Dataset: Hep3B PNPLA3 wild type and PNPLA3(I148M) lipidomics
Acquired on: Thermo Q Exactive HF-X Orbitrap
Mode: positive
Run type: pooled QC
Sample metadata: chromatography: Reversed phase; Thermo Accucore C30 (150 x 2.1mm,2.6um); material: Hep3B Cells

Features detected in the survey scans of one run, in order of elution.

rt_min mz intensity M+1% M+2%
19.37 760.6740 1.2e6 - -
19.37 887.9733 1.0e6 - -
19.37 595.4720 1.0e6 - -
19.37 1695.4405 9.9e5 101 -
19.37 827.6517 9.7e5 - -
19.37 1683.4421 8.4e5 91 89
19.37 1726.4135 8.1e5 - -
19.37 832.7854 8.1e5 - -
19.37 302.7899 7.2e5 - -
19.37 819.7730 6.7e5 - -
19.37 787.6037 6.1e5 - -
19.37 223.6848 6.0e5 - -
19.39 1459.0358 3.3e6 89 45
19.39 962.8157 2.6e6 60 -
19.39 1797.4938 2.2e6 100 78
19.39 649.5190 1.6e6 64 -
19.39 1721.4587 1.6e6 98 57
19.39 1771.4760 1.4e6 132 98
19.39 1803.4490 1.1e6 - -
19.39 230.1884 8.4e5 - -
19.39 688.5204 8.2e5 - -
19.39 230.1947 7.8e5 - -
19.39 218.2112 7.6e5 - -
19.39 1711.4620 6.9e5 - -
19.40 941.6994 8.2e6 60 25
19.40 576.5066 2.9e6 - -
19.40 718.6458 2.7e6 - -
19.40 1823.5076 1.8e6 146 96
19.40 921.6650 1.8e6 - -
19.40 912.6545 1.8e6 - -
19.40 928.9932 1.8e6 - -
19.40 621.4881 1.5e6 52 -
19.40 961.7993 1.4e6 - -
19.40 913.6443 1.3e6 - -
19.40 1829.4668 9.1e5 - -
19.40 904.7447 8.6e5 - -
19.40 536.4758 6.4e5 - -
19.42 394.3526 1.1e6 - -
19.42 778.7641 1.0e6 - -
19.42 804.7810 9.6e5 - -
19.42 230.4393 5.9e5 - -
19.42 350.3260 5.8e5 - -
19.43 704.6301 1.4e6 - -
19.43 797.7415 1.4e6 - -
19.43 533.4561 6.3e5 - -
19.45 1022.8162 3.8e6 74 36
19.45 958.7856 1.8e6 47 -
19.45 682.6151 8.6e5 - -
19.45 297.2423 5.9e5 - -
19.46 951.7407 7.4e6 81 24
19.46 967.7141 3.1e6 61 34
19.46 369.3513 2.6e6 - -
19.46 1565.4141 2.5e6 104 45
19.46 1002.8098 2.5e6 64 -
19.46 352.2455 9.1e5 - -
19.46 1485.0516 8.4e5 - -
19.46 1001.7571 8.0e5 - -
19.46 947.9048 6.5e5 - -
19.46 916.7949 6.4e5 - -
19.46 840.6557 6.3e5 - -
19.48 1396.0100 1.9e6 - -
19.48 863.7093 1.6e6 61 -
19.48 887.7087 1.2e6 58 -
19.48 1403.9949 1.2e6 - -
19.48 516.5137 9.2e5 - -
19.48 1548.3856 8.8e5 130 81
19.48 271.1512 7.6e5 - -
19.48 914.7775 5.9e5 - -
19.49 837.6939 3.4e6 56 22
19.49 857.7431 2.9e6 - -
19.49 968.9146 2.2e6 68 -
19.49 888.7647 2.0e6 66 -
19.49 882.8078 1.2e6 71 -
19.49 853.6681 1.1e6 - -
19.49 913.7256 1.1e6 71 -
19.49 993.7295 1.1e6 - -
19.49 1001.8242 9.9e5 - -
19.49 931.9157 8.3e5 - -
19.49 932.9203 8.1e5 - -
19.49 1028.8292 7.4e5 - -
19.49 1011.8221 6.0e5 - -
19.51 1421.0207 7.0e6 82 44
19.51 970.7856 4.7e6 83 -
19.51 977.7541 2.1e6 80 31
19.51 951.8841 1.9e6 75 -
19.51 1451.9905 8.2e5 135 -
19.52 1647.4478 3.1e6 119 -
19.52 1395.0069 2.5e6 - -
19.52 1646.4479 1.9e6 - -
19.52 383.3305 1.6e6 - -
19.52 970.8395 1.2e6 - -
19.52 984.8046 1.2e6 67 -
19.52 1397.0137 8.7e5 - -
19.54 747.6634 9.4e5 - -
19.55 891.6837 5.7e6 64 31
19.55 912.8015 2.7e6 44 -
19.55 512.4156 1.1e6 - -
19.55 1781.4685 9.4e5 - -
19.55 1404.9966 8.5e5 - -
19.56 926.7802 7.3e6 54 20
